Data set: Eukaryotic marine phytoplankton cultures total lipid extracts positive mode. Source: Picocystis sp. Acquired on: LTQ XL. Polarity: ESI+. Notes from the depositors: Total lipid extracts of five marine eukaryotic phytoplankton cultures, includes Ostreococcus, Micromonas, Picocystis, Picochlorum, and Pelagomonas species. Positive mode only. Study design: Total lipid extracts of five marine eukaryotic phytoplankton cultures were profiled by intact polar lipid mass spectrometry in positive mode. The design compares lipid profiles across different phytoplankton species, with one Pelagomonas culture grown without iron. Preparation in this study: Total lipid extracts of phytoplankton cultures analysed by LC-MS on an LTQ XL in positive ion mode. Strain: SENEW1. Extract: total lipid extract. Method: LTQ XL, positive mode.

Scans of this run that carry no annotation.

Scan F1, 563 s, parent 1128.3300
mz|rel. int. %
553.2512|6
613.1938|100
614.2237|40
891.2534|74
892.3650|42
932.4017|3

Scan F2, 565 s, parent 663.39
mz|rel. int. %
495.2469|5
551.2403|37
552.2704|5
607.3074|100
608.3222|15

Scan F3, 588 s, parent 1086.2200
mz|rel. int. %
613.2256|77
614.1836|33
891.2853|100
892.2930|60

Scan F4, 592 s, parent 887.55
mz|rel. int. %
531.2789|4
591.2149|100
592.2012|28
608.1806|4
609.3040|84
610.2739|23
869.3610|42
870.4675|15

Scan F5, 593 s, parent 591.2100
mz|rel. int. %
515.1910|15
516.2369|4
531.2420|100
532.2868|23
559.2341|28
560.2775|6

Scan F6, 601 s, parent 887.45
mz|rel. int. %
591.2054|100
592.2285|49
606.0795|13
607.3354|13
608.3857|17
609.3182|87
610.3133|32
613.2043|13
667.2084|15
851.3294|11
868.6603|13
869.3835|53
870.5063|38
885.7586|12

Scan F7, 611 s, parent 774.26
mz|rel. int. %
311.2893|20
312.3867|18
313.3521|92
314.3553|22
337.2835|12
339.2492|92
340.2370|35
575.3876|9
576.5068|38
577.4901|30
593.4091|42
594.3774|100
595.3274|53
738.4194|10

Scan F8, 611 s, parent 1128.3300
mz|rel. int. %
553.2012|6
554.2709|3
613.2212|100
614.2461|43
891.2468|75
892.2885|42

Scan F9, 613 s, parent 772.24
mz|rel. int. %
311.2930|70
313.2155|75
314.0581|6
337.2089|29
338.2883|7
339.3096|90
574.5630|23
575.4683|86
591.4788|9
592.4420|72
593.4582|100
736.6019|4
737.4041|13
755.1259|11

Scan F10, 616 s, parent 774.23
mz|rel. int. %
311.2946|21
312.2817|22
313.2284|72
314.1840|22
337.2192|15
338.2006|19
339.2308|56
340.2762|33
575.5511|14
576.4742|44
577.6046|20
593.4396|22
594.3189|100
595.3286|32

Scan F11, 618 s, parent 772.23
mz|rel. int. %
311.2009|47
313.1917|60
336.2896|6
337.2147|38
338.3542|6
339.2586|64
573.6362|9
574.5236|32
575.4388|61
591.5103|9
592.4785|63
593.3931|100
737.4062|11
754.7114|6

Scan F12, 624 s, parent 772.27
mz|rel. int. %
311.3499|46
313.2243|100
337.2112|49
338.3113|8
339.3311|60
573.5424|11
574.5010|43
575.4559|74
591.5057|22
592.4279|98
593.2831|85
736.5228|8
737.5107|9
754.2189|8

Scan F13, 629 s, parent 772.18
mz|rel. int. %
311.2402|23
313.2895|58
314.2866|9
337.2523|31
338.3383|8
339.3366|21
573.7098|19
574.4924|48
575.4886|31
591.4918|36
592.3751|100
593.3196|34
736.4325|14
754.1439|9

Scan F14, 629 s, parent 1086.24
mz|rel. int. %
613.2240|84
614.1901|36
891.2300|100
892.2389|64

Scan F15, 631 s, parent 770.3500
mz|rel. int. %
309.1867|3
311.2758|12
313.1986|22
335.3160|16
337.2607|22
339.3620|10
572.7342|11
573.5368|83
589.3918|6
590.6735|54
591.4112|100
735.4247|12
753.4076|4

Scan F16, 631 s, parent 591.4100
mz|rel. int. %
261.1570|17
313.3133|39
317.3749|7
335.2623|17
337.3222|3
481.4878|4
498.3849|6
499.4815|14
516.8954|5
517.5461|11
572.5812|23
573.4426|100

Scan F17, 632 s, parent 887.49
mz|rel. int. %
531.2751|5
591.1910|100
592.2910|29
608.4308|8
609.2680|80
610.2669|23
869.3063|39
870.3572|16

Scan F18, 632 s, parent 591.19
mz|rel. int. %
515.2822|10
516.3640|4
531.2247|100
532.2767|21
559.1850|20
560.3828|9

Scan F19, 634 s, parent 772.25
mz|rel. int. %
311.2999|12
313.2430|41
314.2407|8
335.3443|7
337.2311|30
338.1703|8
339.2319|15
573.3923|11
574.4579|58
575.5552|24
591.4805|28
592.3995|100
593.4028|23
736.3342|10

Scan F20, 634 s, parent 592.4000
mz|rel. int. %
261.1906|10
262.2859|7
313.1829|20
314.1949|15
317.3162|5
318.2929|3
335.2397|13
336.2999|14
482.5058|6
500.3674|17
517.3848|4
518.5397|3
573.4418|14
574.4822|100

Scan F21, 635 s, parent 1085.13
mz|rel. int. %
553.2768|4
613.1963|91
890.7732|15
891.3909|100

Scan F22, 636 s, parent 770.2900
mz|rel. int. %
311.3076|13
313.2427|20
335.2271|23
337.1661|19
339.3416|6
572.7383|13
573.4401|68
589.5225|11
590.5579|53
591.4397|100
734.3635|4
735.4106|10
753.2867|5

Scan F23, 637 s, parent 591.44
mz|rel. int. %
243.1346|6
261.2239|15
311.3552|3
313.3023|37
317.1406|10
335.2610|26
337.1646|3
481.3837|4
498.7493|6
499.4636|17
517.5305|5
572.4222|27
573.4559|100

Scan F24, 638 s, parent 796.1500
mz|rel. int. %
335.2618|5
337.2394|4
339.3071|4
519.3832|3
598.7036|8
599.5041|21
615.3939|11
616.5456|44
617.5446|100
760.5453|4
761.4902|5

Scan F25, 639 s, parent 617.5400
mz|rel. int. %
317.3330|11
339.2431|9
419.3811|7
505.2944|8
506.5040|5
507.3374|6
519.3777|7
524.8099|8
525.5739|21
533.4990|7
542.3079|6
543.4665|11
598.4911|31
599.5115|100

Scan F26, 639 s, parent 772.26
mz|rel. int. %
311.2436|8
313.2277|20
314.2994|8
335.2097|9
336.2393|9
337.2535|16
338.2145|9
573.4075|11
574.4398|53
575.5479|11
591.4291|28
592.3779|100
593.3848|11
736.3183|12

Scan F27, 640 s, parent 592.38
mz|rel. int. %
243.1897|4
261.2016|8
262.2623|10
313.1402|28
314.1758|21
318.2656|5
335.3512|16
336.2548|13
338.2649|3
499.3561|4
500.5339|13
518.4323|6
573.4552|24
574.5317|100

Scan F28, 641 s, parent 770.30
mz|rel. int. %
311.3042|10
313.3185|16
335.3151|18
337.2871|13
339.2620|5
571.5871|3
572.6113|16
573.5707|65
589.6675|18
590.5903|69
591.4266|100
734.5739|4
735.4057|9
753.2153|5

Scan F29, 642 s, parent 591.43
mz|rel. int. %
243.2758|5
261.2056|12
311.3052|4
313.2883|45
317.1660|9
335.2421|26
481.4736|4
498.4760|9
499.4635|27
516.4334|5
517.3516|8
555.3863|4
572.4464|41
573.4478|100

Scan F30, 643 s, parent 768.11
mz|rel. int. %
311.2283|9
335.2609|9
338.6685|4
339.3273|8
570.8843|3
571.4943|21
588.4259|13
589.4334|100
733.1575|10
751.2821|4

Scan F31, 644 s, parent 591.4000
mz|rel. int. %
243.1880|4
261.2244|14
313.2305|32
317.2059|9
335.2794|28
499.4219|9
517.3625|4
572.4237|18
573.4614|100

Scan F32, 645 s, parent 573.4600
mz|rel. int. %
243.1953|9
261.2420|55
299.2663|15
311.3207|5
313.2023|23
317.2875|100
333.1389|8
463.5429|4
481.5483|32
499.2856|59
516.3187|7
517.5128|46
554.4094|4
555.4778|16

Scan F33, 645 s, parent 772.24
mz|rel. int. %
313.2565|20
314.3333|9
335.2333|10
336.1664|10
337.2326|11
495.2706|9
519.3633|12
573.4196|12
574.4599|52
575.5421|7
591.5869|32
592.3921|100
593.5242|7
736.3604|9

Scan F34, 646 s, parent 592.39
mz|rel. int. %
243.0826|3
261.2915|9
262.2094|5
313.1646|30
314.3188|23
317.1589|5
318.1678|3
335.2972|22
336.3304|18
500.3665|11
518.4344|9
556.5562|5
573.4164|21
574.4272|100

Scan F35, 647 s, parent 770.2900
mz|rel. int. %
311.2922|10
313.2836|20
335.2589|24
336.2342|5
337.3124|10
339.3502|8
340.3893|4
572.4333|19
573.4283|68
589.5914|24
590.5016|86
591.3547|100
734.3553|7
735.4923|12

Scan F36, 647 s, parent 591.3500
mz|rel. int. %
261.1692|18
311.1196|5
312.2699|4
313.2303|45
317.1795|10
335.2051|36
336.1991|4
337.3007|4
498.5063|17
499.5019|18
516.4919|8
517.3321|8
572.5263|63
573.5210|100

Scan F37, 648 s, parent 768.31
mz|rel. int. %
311.2528|7
335.2306|12
339.3528|7
571.4730|27
589.3625|100
733.3630|5

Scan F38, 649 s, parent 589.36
mz|rel. int. %
261.3021|6
311.3112|12
317.2194|5
325.3424|5
335.2461|14
337.3148|3
339.2422|3
479.4401|6
491.4176|9
497.4769|34
505.4464|4
515.4332|15
570.4476|9
571.5114|100

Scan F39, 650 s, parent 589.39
mz|rel. int. %
261.2295|6
311.3467|12
317.1761|7
335.2155|10
477.3277|3
479.4803|5
491.3851|5
497.4382|18
498.4710|4
515.4686|9
570.4711|6
571.4175|100
572.4374|11

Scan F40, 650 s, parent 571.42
mz|rel. int. %
199.1473|8
241.1771|7
261.1140|13
299.1898|7
311.3015|8
317.3693|23
339.2831|10
479.3860|43
497.4689|100
498.4269|7
515.4845|52
516.3649|7
535.5176|10
553.3870|24

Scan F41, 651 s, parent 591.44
mz|rel. int. %
243.1446|3
261.1731|14
311.2997|3
313.1918|39
317.2490|13
335.1865|30
336.2623|3
498.3201|5
499.4911|7
517.5715|4
572.5632|38
573.4455|100
574.4239|4

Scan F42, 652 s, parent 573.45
mz|rel. int. %
187.0415|9
243.1081|20
261.1662|57
299.3101|10
313.1301|38
317.1763|100
318.2688|8
480.5230|10
481.4072|16
498.4731|32
499.4291|61
516.4628|15
517.4224|45
555.5346|12

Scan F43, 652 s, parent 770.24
mz|rel. int. %
311.3265|5
313.1962|11
335.2015|13
336.2953|6
337.2925|5
339.2559|3
571.4662|5
572.4631|21
573.4736|25
589.4213|23
590.4531|100
591.4571|55
734.3120|6
735.3371|5

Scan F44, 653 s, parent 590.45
mz|rel. int. %
261.2714|11
312.3418|9
313.2781|12
317.3835|8
335.3998|11
338.8845|7
480.4532|9
492.5198|10
498.3491|21
499.4761|8
516.4518|12
571.5804|30
572.4539|100
573.5217|16

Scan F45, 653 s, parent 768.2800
mz|rel. int. %
311.2201|6
335.2855|9
339.1005|7
571.4777|24
588.6971|18
589.4675|100
733.5271|6

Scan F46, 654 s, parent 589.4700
mz|rel. int. %
261.1777|7
311.2516|12
317.3017|9
335.2575|12
463.3043|4
477.4210|6
479.4719|6
491.4366|5
497.3597|19
515.4603|11
553.6082|6
570.4292|7
571.4045|100

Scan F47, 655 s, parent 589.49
mz|rel. int. %
261.1971|4
311.1990|10
317.2767|6
335.1953|10
339.1763|4
477.3719|4
479.3768|5
491.4542|5
497.3948|16
515.3672|7
516.3979|4
553.4656|4
571.3657|100
572.3813|23

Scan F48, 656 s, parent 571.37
mz|rel. int. %
261.2655|10
313.3664|11
317.2081|48
473.5460|19
478.5025|9
479.3490|46
480.4099|16
487.4438|13
496.5146|15
497.4742|100
498.4542|24
515.4500|77
516.4281|21
553.5307|15

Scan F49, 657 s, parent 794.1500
mz|rel. int. %
335.3348|8
336.2200|3
337.1915|4
595.6716|3
596.4406|12
597.4769|14
613.5184|24
614.4622|83
615.4404|100
758.4032|5
759.4015|5

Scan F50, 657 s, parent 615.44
mz|rel. int. %
463.3701|13
491.3852|11
504.4295|21
517.4012|12
521.2961|9
522.4140|38
523.4327|36
540.6038|25
541.4848|17
558.5073|14
559.5827|10
578.5907|10
596.4850|85
597.4838|100

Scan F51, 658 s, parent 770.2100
mz|rel. int. %
311.1957|5
312.2687|3
313.2167|5
335.2278|9
336.2023|5
491.2977|4
571.5396|8
572.4741|24
573.5212|9
589.3808|24
590.4269|100
591.4139|21
734.3627|6
752.1922|3

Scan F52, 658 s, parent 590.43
mz|rel. int. %
261.1119|6
311.2275|12
312.2739|9
318.2877|6
335.2407|6
336.2645|7
478.4146|5
498.4799|17
515.4249|5
516.5754|12
554.5974|5
571.5173|26
572.4588|100
573.5290|8

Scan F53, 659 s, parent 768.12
mz|rel. int. %
311.2271|7
335.1624|11
337.2887|6
338.2599|3
339.2328|8
340.3090|5
570.4161|4
571.4415|23
587.4688|12
588.4804|26
589.4211|100
733.4196|6

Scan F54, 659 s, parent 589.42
mz|rel. int. %
261.1077|6
311.2329|12
317.2542|10
335.3162|11
477.3359|7
479.3730|5
491.4151|8
496.3788|14
497.4388|22
515.4402|10
533.3162|5
553.2977|6
570.3909|25
571.4322|100

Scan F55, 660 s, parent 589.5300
mz|rel. int. %
261.2030|6
311.3066|10
317.2817|6
335.1956|11
339.3426|3
477.3451|3
479.3751|5
491.4264|7
497.3542|19
498.4777|5
515.3998|7
570.3600|5
571.4324|100
572.4511|22

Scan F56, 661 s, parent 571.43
mz|rel. int. %
261.2863|12
299.2449|10
311.2474|11
317.2493|37
339.3140|10
461.3729|13
479.4354|51
480.5293|12
496.5679|16
497.4645|100
498.5434|23
515.4664|56
516.4490|14
553.2884|31

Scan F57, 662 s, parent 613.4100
mz|rel. int. %
335.3062|6
337.3806|15
355.3821|4
475.2765|5
503.4008|23
515.5545|6
517.2961|7
521.4671|33
529.3974|7
539.4289|24
543.4715|6
557.5309|14
559.3088|10
595.5253|100

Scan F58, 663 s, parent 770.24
mz|rel. int. %
311.3395|4
312.2458|3
313.2840|4
335.2114|8
336.2879|5
491.3090|4
571.4141|4
572.4202|25
573.4586|8
589.5097|28
590.4089|100
591.3214|21
734.3189|6

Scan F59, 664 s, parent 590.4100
mz|rel. int. %
261.2345|4
311.1937|8
312.2078|10
335.2938|10
336.3286|6
480.5228|5
492.3487|7
497.7342|7
498.5496|18
515.4595|4
516.4395|10
554.4914|4
571.4474|23
572.4411|100

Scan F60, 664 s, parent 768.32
mz|rel. int. %
311.2304|6
335.2853|11
337.2346|4
339.2844|7
340.2762|3
570.5400|5
571.4372|28
587.5628|6
588.6194|22
589.4865|100
733.4429|7

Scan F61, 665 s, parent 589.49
mz|rel. int. %
261.2949|11
317.3323|6
335.3728|14
339.2917|4
477.3813|7
479.5350|4
491.3174|10
496.3864|7
497.4791|25
505.4621|6
515.4142|14
553.4724|5
570.5146|22
571.4044|100

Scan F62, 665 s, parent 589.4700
mz|rel. int. %
261.2472|6
311.1885|11
317.3387|6
335.2726|9
477.3041|6
479.3901|4
491.5096|8
497.4564|18
498.4300|5
515.4014|9
553.4190|4
570.5881|12
571.4566|100
572.4107|19

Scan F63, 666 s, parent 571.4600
mz|rel. int. %
261.2569|33
311.2513|15
317.3027|36
333.3504|15
339.1950|11
461.4179|11
473.4579|14
479.3793|90
487.3210|14
497.4587|100
498.5059|19
514.4973|15
515.5558|74
553.5186|25

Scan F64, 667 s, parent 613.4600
mz|rel. int. %
311.2856|6
331.2262|5
335.2145|14
371.3160|6
383.2656|6
489.4123|7
503.4892|22
515.3297|6
521.3433|43
531.3295|6
539.4476|24
557.4984|10
577.4589|8
595.5542|100

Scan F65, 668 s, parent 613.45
mz|rel. int. %
333.2711|8
335.3495|8
337.1942|9
489.3426|8
503.3292|16
521.2958|35
522.5317|9
539.3767|14
540.3113|6
553.2452|15
554.2811|8
577.4176|8
595.4084|100
596.4665|24

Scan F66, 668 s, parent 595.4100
mz|rel. int. %
173.1056|11
199.0807|16
315.1276|12
317.3099|12
337.3509|18
369.1644|11
503.4526|33
504.4692|12
521.4756|100
539.4630|76
540.3865|12
559.4927|22
577.5861|47
578.6212|12

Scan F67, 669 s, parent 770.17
mz|rel. int. %
311.2389|4
312.2891|3
335.3453|6
336.2441|6
491.2495|10
571.4081|4
572.4410|22
589.3989|25
590.4196|100
591.3947|8
734.5423|6

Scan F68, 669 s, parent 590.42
mz|rel. int. %
261.2143|6
311.1664|10
312.2633|10
317.2342|5
335.3004|9
336.1155|5
460.4427|4
497.4134|11
498.4893|27
515.3954|6
516.4676|13
571.4215|27
572.4279|100
573.5151|6

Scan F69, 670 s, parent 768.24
mz|rel. int. %
311.3203|5
335.2320|8
337.2730|5
338.2762|5
339.2217|10
340.3755|6
491.2993|3
570.4417|8
571.4609|23
587.5082|10
588.4384|42
589.4506|100
732.3189|4
733.3230|5

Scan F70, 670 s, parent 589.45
mz|rel. int. %
233.2915|4
261.2468|8
311.2502|12
317.1354|6
335.2709|10
463.4315|4
477.4161|5
479.5137|5
496.4400|15
497.4603|28
514.5742|6
515.4239|12
570.3497|42
571.3874|100

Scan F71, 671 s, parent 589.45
mz|rel. int. %
261.1057|7
311.2488|12
317.3095|7
335.2035|11
339.1287|5
477.4508|6
479.3887|5
491.2661|6
497.4695|21
498.5013|5
515.3772|8
570.6584|23
571.4475|100
572.4764|20

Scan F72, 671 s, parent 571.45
mz|rel. int. %
261.0797|10
311.1706|10
317.2778|32
331.1953|12
339.3060|8
478.4726|13
479.5140|54
496.4111|23
497.4936|100
498.4671|20
515.3828|81
516.5038|16
552.7145|10
553.5113|18

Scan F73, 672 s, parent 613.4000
mz|rel. int. %
317.1832|6
335.2679|14
365.4413|7
475.4514|9
489.5070|7
503.4979|16
521.3399|52
529.3082|11
539.4472|29
557.4214|7
559.5781|7
577.4584|8
594.9219|8
595.5245|100

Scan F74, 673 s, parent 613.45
mz|rel. int. %
333.2799|7
335.3361|10
337.3496|10
503.4126|12
521.3564|37
522.4382|9
529.4116|6
539.3650|18
543.3222|6
553.2778|9
554.2953|6
577.3818|6
595.4153|100
596.4689|26

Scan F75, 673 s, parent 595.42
mz|rel. int. %
261.1562|10
299.2742|12
317.3471|15
333.3193|10
365.1973|10
461.3099|12
503.4095|24
504.5089|10
521.4250|100
522.4167|19
539.4235|88
540.3400|11
559.5477|44
577.4811|80

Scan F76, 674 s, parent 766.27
mz|rel. int. %
335.2076|17
336.2354|6
337.2349|27
338.3502|4
339.3159|22
489.2238|3
567.4428|5
568.3906|8
569.3946|20
585.4208|25
586.4092|37
587.4792|100
730.4202|5
731.3240|10

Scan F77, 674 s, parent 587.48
mz|rel. int. %
213.0269|6
231.1005|8
339.3239|14
463.4190|6
476.5359|14
477.3666|12
489.4583|10
494.3996|24
495.3388|41
503.4247|11
512.5870|7
513.4607|17
568.4496|47
569.4167|100

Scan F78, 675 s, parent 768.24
mz|rel. int. %
335.2480|10
337.2355|10
338.3060|8
339.2700|13
340.2733|11
489.2187|8
491.3077|10
519.2821|7
570.4176|16
571.4621|22
587.5743|19
588.4816|76
589.3849|100
732.2895|7

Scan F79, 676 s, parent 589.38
mz|rel. int. %
261.1554|8
311.3102|14
335.2175|13
339.2068|10
340.2836|8
491.4081|8
496.4097|22
497.4893|19
504.3554|7
505.4725|8
514.5319|9
515.5080|13
570.4525|100
571.3723|100

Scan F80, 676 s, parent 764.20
mz|rel. int. %
335.2156|38
336.2140|4
337.2307|23
475.4595|4
493.4431|8
566.7626|4
567.4733|22
583.3772|9
584.6439|24
585.5177|100
729.3787|9

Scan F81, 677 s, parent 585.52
mz|rel. int. %
211.1411|5
239.1895|5
311.2604|5
335.2646|7
337.1926|8
469.4526|5
473.4694|7
475.4127|20
492.4539|6
493.4788|49
511.3200|16
529.4840|6
566.3631|7
567.4295|100

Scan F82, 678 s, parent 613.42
mz|rel. int. %
317.2889|5
335.2155|11
337.2022|9
341.3099|5
489.2938|5
491.3729|6
503.4507|18
521.4177|45
529.4490|7
539.4240|20
557.3588|6
559.5148|5
577.5340|6
595.4051|100

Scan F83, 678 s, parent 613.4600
mz|rel. int. %
335.3085|7
337.2068|9
475.4358|5
489.3179|7
503.4161|15
521.3839|33
522.4821|8
539.4269|19
543.3018|7
553.1667|5
559.4506|5
577.4651|8
595.4312|100
596.4631|22

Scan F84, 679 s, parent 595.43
mz|rel. int. %
199.1810|9
241.2098|9
267.3027|9
281.0894|10
317.3718|17
337.2487|18
351.3087|11
503.4029|46
521.3381|100
522.5685|21
539.3748|73
559.4630|27
577.4952|40
578.5018|15

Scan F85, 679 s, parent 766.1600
mz|rel. int. %
335.2163|38
336.2763|14
337.2796|36
338.3093|9
339.2915|20
567.4350|20
568.5661|17
569.5588|17
585.3840|100
586.4134|69
587.4571|85
729.3421|11
730.3814|8
731.4039|7

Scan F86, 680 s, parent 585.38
mz|rel. int. %
228.9443|5
233.1278|5
335.2361|7
337.3558|6
459.3464|6
475.3707|13
487.3702|9
493.4238|52
494.4750|37
511.5052|12
512.3622|7
549.5010|5
567.4094|100
568.4673|54

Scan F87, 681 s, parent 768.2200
mz|rel. int. %
335.2326|8
337.3378|7
338.2424|9
339.2553|15
340.3216|12
489.2881|16
491.2601|11
519.2849|17
570.4333|20
571.4975|20
587.5693|29
588.4827|100
589.5314|79
732.3362|11

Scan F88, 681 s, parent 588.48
mz|rel. int. %
311.2579|12
339.3826|5
379.3091|6
477.4379|8
478.3671|9
495.6555|15
496.4326|15
497.4879|16
514.6201|11
515.3900|6
532.4726|6
569.5005|14
570.4874|100
571.5081|71

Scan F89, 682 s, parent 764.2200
mz|rel. int. %
305.2117|4
307.2605|3
335.2248|48
336.2217|7
337.3096|20
475.3594|3
493.4611|9
566.5659|6
567.3647|26
583.4348|17
584.6603|33
585.4120|100
728.3547|3
729.4370|10

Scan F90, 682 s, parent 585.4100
mz|rel. int. %
231.1754|5
333.2789|4
335.2086|7
337.3122|10
339.1868|4
399.4075|4
401.3046|4
431.3212|7
475.3087|14
492.4646|8
493.4282|67
511.4125|14
566.5195|12
567.4769|100

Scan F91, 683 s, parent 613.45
mz|rel. int. %
335.3441|8
337.3325|8
355.2083|5
489.4179|9
491.3673|4
503.5057|11
517.4729|4
520.9233|6
521.5426|27
539.5126|21
557.4832|9
571.4811|5
577.3832|5
595.4595|100
